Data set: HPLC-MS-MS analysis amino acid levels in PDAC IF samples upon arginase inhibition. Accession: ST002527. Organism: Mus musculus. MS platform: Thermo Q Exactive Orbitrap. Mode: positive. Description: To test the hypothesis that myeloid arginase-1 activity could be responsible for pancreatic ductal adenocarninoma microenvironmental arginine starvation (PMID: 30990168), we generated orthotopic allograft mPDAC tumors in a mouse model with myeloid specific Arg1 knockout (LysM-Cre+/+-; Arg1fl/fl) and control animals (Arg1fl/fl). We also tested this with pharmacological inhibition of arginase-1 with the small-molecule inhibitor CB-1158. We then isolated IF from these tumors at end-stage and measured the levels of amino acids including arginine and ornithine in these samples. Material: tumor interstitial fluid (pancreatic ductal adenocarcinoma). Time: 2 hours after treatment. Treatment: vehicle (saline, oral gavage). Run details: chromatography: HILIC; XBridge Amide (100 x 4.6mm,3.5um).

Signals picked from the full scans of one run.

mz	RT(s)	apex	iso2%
182.1022	440	1.0e5	-
260.1252	440	6.5e4	-
325.0179	440	6.2e4	-
172.1330	440	6.1e4	-
217.0680	440	5.9e4	-
156.1129	440	5.8e4	-
148.0964	441	2.6e5	-
112.1119	441	2.5e5	-
187.0572	441	2.4e5	-
203.0315	441	2.0e5	-
139.1290	441	1.6e5	-
304.0396	441	8.3e4	-
167.0125	441	7.5e4	-
362.0840	441	6.9e4	-
89.0708	441	4.6e4	-
110.0600	441	3.9e4	-
123.0915	441	3.5e4	-
60.7737	441	3.3e4	-
181.0970	441	3.2e4	-
381.2100	442	7.4e5	-
141.1230	442	5.8e5	-
307.1216	442	4.7e5	-
91.1131	442	1.5e5	-
116.1069	442	1.4e5	-
246.1332	442	1.3e5	-
74.0865	442	1.2e5	-
204.2198	442	1.0e5	-
274.1644	442	9.4e4	-
256.0941	442	8.1e4	-
69.0699	442	7.6e4	-
123.9405	442	7.6e4	-
157.0969	442	6.5e4	-
497.4785	442	5.7e4	-
222.2664	442	4.9e4	-
153.0656	442	4.3e4	-
150.0581	444	7.2e5	-
138.1218	444	6.9e5	-
104.0704	444	3.4e5	-
276.1801	444	3.4e5	-
137.1122	444	2.3e5	-
278.1132	444	2.0e5	-
210.2665	444	1.6e5	-
419.1567	444	1.4e5	-
412.1400	444	1.4e5	-
293.0776	444	1.3e5	-
300.0951	444	1.2e5	-
368.1810	444	9.7e4	-
262.1358	444	9.3e4	-
140.1077	444	9.2e4	-
98.9747	444	8.7e4	-
363.0482	444	8.3e4	-
139.9144	444	7.8e4	-
357.0448	444	7.2e4	-
341.0667	444	7.2e4	-
215.1385	444	7.2e4	-
305.0342	444	7.0e4	-
137.1888	444	6.8e4	-
158.9958	444	6.5e4	-
441.1385	444	5.9e4	-
237.0867	444	5.8e4	-
249.9978	444	5.6e4	-
309.0517	444	5.5e4	-
434.1217	444	5.3e4	-
335.0631	444	5.0e4	-
228.2259	444	4.4e4	-
66.0339	444	3.7e4	-
75.0916	444	3.7e4	-
176.0656	445	7.7e5	-
215.0304	445	4.6e5	-
208.0134	445	3.4e5	-
260.0528	445	3.4e5	-
81.9877	445	2.6e5	-
132.0849	445	1.6e5	-
154.2153	445	1.2e5	-
147.1619	445	1.1e5	-
168.9486	445	9.2e4	-
221.0918	445	9.2e4	-
319.0891	445	9.1e4	-
194.0377	445	7.4e4	-
316.0687	445	7.4e4	-
312.0721	445	5.9e4	-
198.2086	445	5.3e4	-
353.0730	445	5.3e4	-
257.0150	445	4.8e4	-
88.1119	445	4.7e4	-
147.1125	445	4.7e4	-
186.0756	445	4.5e4	-
142.1223	445	4.3e4	-
214.9477	447	3.6e5	-
198.9740	447	2.2e5	-
244.0790	447	2.0e5	-
230.9218	447	1.7e5	-
155.0103	447	1.3e5	-
90.9765	447	7.9e4	-
131.0894	447	6.0e4	-
121.0396	447	5.2e4	-
185.0209	448	1.7e5	-
242.0523	448	1.7e5	-
192.1015	448	1.5e5	-
122.9243	448	1.4e5	-
